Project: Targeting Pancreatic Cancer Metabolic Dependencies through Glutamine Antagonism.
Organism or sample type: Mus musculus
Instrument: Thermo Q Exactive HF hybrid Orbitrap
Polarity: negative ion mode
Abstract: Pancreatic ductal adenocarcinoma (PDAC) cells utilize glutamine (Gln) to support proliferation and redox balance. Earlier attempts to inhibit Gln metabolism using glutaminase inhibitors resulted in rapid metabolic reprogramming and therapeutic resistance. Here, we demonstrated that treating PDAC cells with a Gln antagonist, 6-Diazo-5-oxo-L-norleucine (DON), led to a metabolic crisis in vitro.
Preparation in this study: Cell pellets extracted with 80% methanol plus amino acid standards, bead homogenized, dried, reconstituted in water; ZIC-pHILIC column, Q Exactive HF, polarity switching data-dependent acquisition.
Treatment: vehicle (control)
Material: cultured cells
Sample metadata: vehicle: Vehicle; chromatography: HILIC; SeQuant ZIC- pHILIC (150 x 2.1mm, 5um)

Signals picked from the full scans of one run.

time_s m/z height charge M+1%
14 121.9433 4.3e4 - -
14 120.0553 4.0e4 - -
14 148.0507 3.9e4 - -
14 134.0348 3.3e4 - -
14 131.0345 2.9e4 - -
16 166.0142 6.3e4 - -
16 127.9825 5.0e4 - -
16 121.0521 3.6e4 - -
16 256.0850 2.8e4 - -
17 91.0365 1.5e5 - -
19 166.0918 7.3e4 - -
19 91.0057 6.0e4 - -
20 134.8637 4.4e4 - -
23 162.9594 3.1e4 - -
23 315.2898 2.8e4 - -
25 132.0555 1.5e5 - -
25 121.0508 9.0e4 - -
25 91.0287 7.1e4 - -
25 130.0398 6.7e4 - -
25 120.0556 5.0e4 - -
25 133.0506 4.1e4 - -
25 163.0609 3.8e4 - -
25 148.0510 2.9e4 - -
25 106.0205 2.7e4 - -
25 142.0251 2.6e4 - -
27 94.9631 3.7e4 - -
27 255.1605 3.3e4 - -
27 120.9955 3.0e4 - -
28 255.3080 3.5e4 - -
29 154.9465 5.8e4 - -
31 166.0142 6.9e4 - -
31 127.9825 5.9e4 - -
31 91.0050 4.4e4 - -
31 255.1579 3.7e4 - -
31 121.9210 2.8e4 - -
32 83.0239 1.2e5 - -
32 132.0555 1.1e5 - -
32 91.0287 8.4e4 - -
32 121.0509 7.6e4 - -
32 145.0506 7.4e4 - -
32 82.0399 6.7e4 - -
32 148.0505 3.6e4 - -
32 136.0503 3.3e4 - -
32 161.0450 3.2e4 - -
32 118.0398 2.8e4 - -
33 132.8666 1.1e5 - -
33 89.0415 3.8e4 - -
35 134.8643 6.5e4 - -
37 212.8340 7.8e4 - -
39 162.9593 3.1e4 - -
40 216.8296 2.9e4 - -
40 126.0297 2.9e4 - -
41 214.8320 8.1e4 - -
41 94.9625 4.1e4 - -
41 93.0176 3.6e4 - -
41 171.1383 2.9e4 - -
43 139.0059 1.1e5 - -
44 107.0350 5.7e4 - -
45 107.0353 3.1e4 - -
48 114.9006 3.1e4 - -
48 93.0176 2.9e4 - -
49 171.1383 2.6e4 - -
51 128.0351 5.2e4 - -
55 89.0416 3.8e4 - -
55 207.8293 3.0e4 - -
56 166.0152 7.3e4 - -
56 215.8369 6.5e4 - -
57 166.0926 7.4e4 - -
59 94.9964 4.2e4 - -
59 91.0368 4.2e4 - -
60 93.0176 3.5e4 - -
61 127.9831 6.0e4 - -
61 94.9630 4.2e4 - -
63 79.9563 3.3e4 - -
63 121.9206 2.6e4 - -
64 203.8337 8.6e4 - -
65 128.0349 5.7e4 - -
67 121.9192 2.6e4 - -
68 82.9530 2.9e4 - -
69 91.0051 4.2e4 - -
69 255.1583 2.7e4 - -
71 94.9625 4.4e4 - -
72 107.0349 5.7e4 - -
72 109.0395 2.9e4 - -
73 166.0913 6.7e4 - -
76 166.0159 5.7e4 - -
76 91.0369 4.0e4 - -
76 91.0056 3.3e4 - -
76 94.9631 3.3e4 - -
78 89.0415 3.6e4 - -
80 162.9592 3.2e4 - -
82 169.0974 1.6e5 - -
82 166.0925 7.6e4 - -
82 127.9834 6.1e4 - -
84 94.9960 4.4e4 - -
84 93.0176 4.2e4 - -
84 91.0365 4.2e4 - -
84 89.0415 3.7e4 - -
84 339.0969 2.7e4 - -
87 166.0142 7.8e4 - -
87 127.9825 6.7e4 - -
89 170.0199 1.7e5 - -
89 205.8316 9.7e4 - -
91 154.9464 1.1e5 - -
94 166.0917 7.7e4 - -
94 89.0415 3.8e4 - -
96 121.9199 2.6e4 - -
98 166.0154 6.1e4 - -
98 91.0369 4.1e4 - -
98 94.9964 4.0e4 - -
101 377.1410 4.1e4 - -
104 132.0555 2.9e4 - -
105 206.0461 1.0e5 - -
105 166.0926 7.5e4 - -
106 134.8642 4.7e4 - -
106 179.0554 4.5e4 - -
106 93.0176 3.6e4 - -
106 279.0088 3.2e4 - -
109 94.9625 4.3e4 - -
109 225.9077 3.6e4 - -
110 167.0568 1.4e5 1 5
110 91.0048 3.5e4 - -
112 132.0555 1.0e5 - -
112 127.9824 6.5e4 - -
112 109.0395 6.5e4 - -
112 91.0287 4.7e4 - -
112 131.0348 4.1e4 - -
112 121.0507 3.4e4 - -
112 145.0504 3.2e4 - -
112 163.0615 2.6e4 - -
113 166.0917 8.2e4 - -
113 166.0138 6.9e4 - -
114 168.0493 1.1e5 - -
114 128.0351 6.1e4 - -
114 94.9960 4.5e4 - -
114 91.0365 4.3e4 - -
116 121.9183 2.7e4 - -
120 355.0969 3.6e4 - -
120 162.9593 3.4e4 - -
121 128.0357 5.4e4 - -
121 129.0122 5.2e4 - -
124 166.0151 8.2e4 - -
124 127.9831 6.5e4 - -
124 94.9629 4.6e4 - -
124 224.8026 3.3e4 - -
128 196.8661 1.6e5 - -
128 217.8350 2.7e4 - -
129 134.8640 9.7e4 - -
129 120.9953 6.7e4 - -
130 132.8667 1.6e5 - -
135 379.7522 1.3e5 2 42
135 857.5157 8.0e4 - -
135 732.4798 6.6e4 1 45
135 449.2485 5.6e4 - -
135 810.5271 5.1e4 1 46
135 78.0148 4.1e4 - -
135 869.5505 3.8e4 1 53
137 833.5160 1.4e5 1 63
137 819.5160 1.3e5 1 54
137 392.7601 1.2e5 2 38
137 771.5158 9.2e4 1 44
137 463.2642 8.1e4 2 43
137 758.4946 7.4e4 1 37
137 911.5620 6.3e4 1 73
137 799.5469 6.1e4 1 41
137 719.4845 4.6e4 1 43
137 873.5461 4.5e4 1 45
137 812.5429 4.4e4 1 49
137 909.5456 3.4e4 1 55
137 463.2872 3.3e4 - -
139 835.5312 1.2e5 1 44
139 801.5633 4.8e4 - -
139 847.5663 3.2e4 - -
139 538.5204 2.9e4 - -
139 717.4690 2.6e4 - -
141 479.2824 1.4e5 1 24
141 499.3780 7.8e4 1 39
141 239.0587 7.4e4 - -
141 699.4942 6.4e4 - -
141 913.5766 5.9e4 1 57
141 618.5808 5.7e4 1 58
141 508.4715 5.6e4 1 43
141 363.3262 5.4e4 - -
141 485.0675 4.9e4 - -
141 858.5183 4.7e4 - -
141 393.3729 4.0e4 - -
141 473.2811 3.9e4 - -
141 313.0777 3.0e4 - -
141 795.5163 3.0e4 - -
141 378.7443 2.7e4 - -
143 644.5966 1.5e5 1 45
143 646.6121 1.4e5 1 46
143 339.3260 1.3e5 1 31
143 645.4481 5.0e4 - -
143 698.5548 4.6e4 1 40
143 802.5599 4.3e4 1 39
143 797.5325 3.8e4 - -
143 697.2887 3.6e4 - -
143 871.5667 3.6e4 - -
143 309.2216 3.0e4 - -
